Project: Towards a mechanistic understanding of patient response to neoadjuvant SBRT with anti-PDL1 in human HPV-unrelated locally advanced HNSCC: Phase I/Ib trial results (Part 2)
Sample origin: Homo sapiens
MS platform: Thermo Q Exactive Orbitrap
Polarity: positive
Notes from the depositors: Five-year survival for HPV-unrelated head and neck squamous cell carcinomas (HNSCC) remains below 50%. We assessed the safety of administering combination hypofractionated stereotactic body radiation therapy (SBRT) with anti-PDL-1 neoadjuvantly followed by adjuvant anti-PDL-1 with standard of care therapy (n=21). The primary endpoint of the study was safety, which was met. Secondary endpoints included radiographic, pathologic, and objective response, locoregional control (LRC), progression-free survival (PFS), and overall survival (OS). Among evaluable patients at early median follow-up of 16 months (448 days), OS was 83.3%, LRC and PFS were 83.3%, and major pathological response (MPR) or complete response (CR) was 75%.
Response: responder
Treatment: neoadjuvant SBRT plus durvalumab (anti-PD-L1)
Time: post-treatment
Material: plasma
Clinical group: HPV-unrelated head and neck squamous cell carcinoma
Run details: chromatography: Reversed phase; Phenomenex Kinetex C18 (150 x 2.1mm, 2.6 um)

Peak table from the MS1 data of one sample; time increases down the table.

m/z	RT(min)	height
453.889	0.61	3.3e5
284.937	0.61	2.6e5
336.912	0.61	2.3e5
211.478	0.61	1.3e5
117.022	0.61	1.2e5
532.859	0.61	4.0e5
114.558	0.61	3.9e5
278.893	0.61	3.5e5
101.527	0.61	2.9e5
177.996	0.61	2.1e5
300.915	0.61	1.9e5
93.024	0.61	1.8e5
130.492	0.62	4.0e5
606.864	0.62	3.9e5
292.914	0.62	3.1e5
173.078	0.62	2.7e5
674.851	0.62	2.7e5
346.880	0.62	2.0e5
389.021	0.62	2.0e5
414.867	0.62	1.9e5
321.034	0.62	1.8e5
482.855	0.62	1.4e5
182.902	0.62	1.1e5
597.873	0.62	4.6e5
261.961	0.62	4.4e5
612.881	0.62	4.2e5
151.005	0.62	3.4e5
680.868	0.62	3.3e5
894.791	0.62	3.2e5
113.035	0.62	3.0e5
662.852	0.62	2.8e5
816.843	0.62	2.5e5
440.870	0.62	2.1e5
372.883	0.62	2.1e5
224.927	0.62	2.0e5
734.349	0.62	1.9e5
457.009	0.62	1.5e5
239.089	0.62	1.5e5
131.090	0.62	1.4e5
154.907	0.62	1.3e5
203.223	0.62	1.1e5
524.996	0.62	1.1e5
83.021	0.62	1.1e5
109.979	0.62	1.0e5
767.841	0.63	4.7e5
835.829	0.63	4.3e5
968.795	0.63	3.7e5
395.039	0.63	3.3e5
463.026	0.63	3.3e5
869.823	0.63	2.7e5
903.816	0.63	2.5e5
563.880	0.63	2.4e5
139.497	0.63	2.4e5
449.010	0.63	2.2e5
516.998	0.63	2.1e5
666.988	0.63	1.9e5
584.985	0.63	1.9e5
508.858	0.63	1.8e5
707.840	0.63	1.4e5
134.100	0.63	1.1e5
268.961	0.63	1.0e5
737.358	0.63	4.3e5
718.837	0.63	4.2e5
786.824	0.63	4.1e5
669.371	0.63	4.1e5
259.064	0.63	4.1e5
744.843	0.63	4.0e5
703.364	0.63	3.8e5
710.849	0.63	3.7e5
531.013	0.63	3.2e5
854.812	0.63	3.0e5
245.048	0.63	2.3e5
381.023	0.63	2.1e5
336.015	0.63	2.0e5
922.798	0.63	1.8e5
175.144	0.63	1.7e5
532.894	0.63	1.6e5
768.344	0.63	1.5e5
157.083	0.63	1.1e5
193.131	0.63	9.7e4
436.880	0.64	3.5e5
192.074	0.64	3.3e5
504.866	0.64	3.0e5
197.101	0.64	2.1e5
205.154	0.64	1.9e5
263.013	0.64	1.9e5
219.083	0.64	1.7e5
183.110	0.64	1.4e5
268.028	0.64	1.4e5
258.899	0.64	1.2e5
350.031	0.64	1.1e5
214.056	0.64	3.9e5
188.176	0.64	2.9e5
189.134	0.64	1.8e5
898.797	0.64	1.7e5
186.912	0.65	3.6e5
285.988	0.65	3.6e5
105.042	0.65	3.2e5
244.870	0.65	2.6e5
132.987	0.65	1.3e5
255.120	0.65	1.2e5
199.991	0.65	1.2e5
316.986	0.65	4.1e5
137.071	0.65	2.9e5
121.974	0.65	2.4e5
245.949	0.65	2.0e5
598.750	0.65	1.8e5
177.025	0.66	4.6e5
118.061	0.66	2.9e5
298.052	0.66	2.9e5
155.043	0.66	2.3e5
272.794	0.67	4.5e5
163.110	0.67	4.5e5
142.901	0.67	4.4e5
94.065	0.67	4.3e5
282.844	0.67	3.9e5
224.885	0.67	3.3e5
180.904	0.67	2.3e5
79.042	0.67	3.3e5
219.047	0.67	3.2e5
171.076	0.68	3.7e5
122.027	0.68	3.2e5
85.028	0.68	2.2e5
188.128	0.68	4.2e5
132.987	0.68	3.9e5
659.006	0.68	3.5e5
277.089	0.68	3.3e5
762.991	0.68	3.0e5
282.119	0.68	2.8e5
117.067	0.68	2.8e5
159.051	0.68	2.6e5
334.974	0.68	2.1e5
218.987	0.68	1.7e5
103.050	0.68	1.4e5
192.033	0.69	4.7e5
172.133	0.69	4.5e5
527.002	0.69	4.2e5
164.074	0.69	3.9e5
277.102	0.69	3.8e5
189.123	0.69	3.8e5
88.112	0.69	3.5e5
245.076	0.69	3.5e5
133.061	0.69	3.3e5
247.128	0.69	3.2e5
179.048	0.69	3.2e5
719.028	0.69	3.1e5
258.109	0.69	2.8e5
122.096	0.69	2.8e5
638.498	0.69	2.6e5
134.027	0.69	2.5e5
637.017	0.69	2.5e5
178.086	0.69	2.5e5
284.185	0.69	2.3e5
111.005	0.69	2.1e5
88.039	0.69	2.0e5
194.117	0.69	2.0e5
100.112	0.69	1.7e5
125.023	0.69	1.6e5
154.049	0.69	1.2e5
442.976	0.69	3.7e5
769.845	0.69	3.5e5
315.079	0.69	3.2e5
655.987	0.69	2.9e5
103.054	0.69	2.8e5
217.104	0.69	2.6e5
717.839	0.69	2.3e5
69.070	0.69	2.1e5
806.802	0.69	2.0e5
763.827	0.69	1.7e5
149.060	0.69	1.7e5
134.045	0.69	1.6e5
181.026	0.69	1.3e5
431.001	0.69	1.0e5
289.980	0.70	3.8e5
463.960	0.70	2.7e5
278.024	0.70	1.8e5
495.930	0.70	1.4e5
142.086	0.70	8.0e4
689.808	0.70	4.0e5
673.848	0.70	3.3e5
719.819	0.70	2.8e5
287.979	0.70	2.7e5
818.865	0.70	2.0e5
733.833	0.70	2.0e5
272.007	0.70	1.4e5
789.872	0.70	1.0e5
866.739	0.70	9.0e4
336.944	0.71	3.4e5
135.003	0.71	3.4e5
677.784	0.71	3.2e5
111.039	0.71	2.9e5
185.128	0.71	2.0e5
261.131	0.71	1.8e5
239.148	0.71	1.7e5
354.954	0.71	1.5e5
195.123	0.71	1.4e5
654.731	0.71	1.0e5
844.751	0.71	8.8e4
70.013	0.71	6.7e4
739.791	0.71	6.4e4
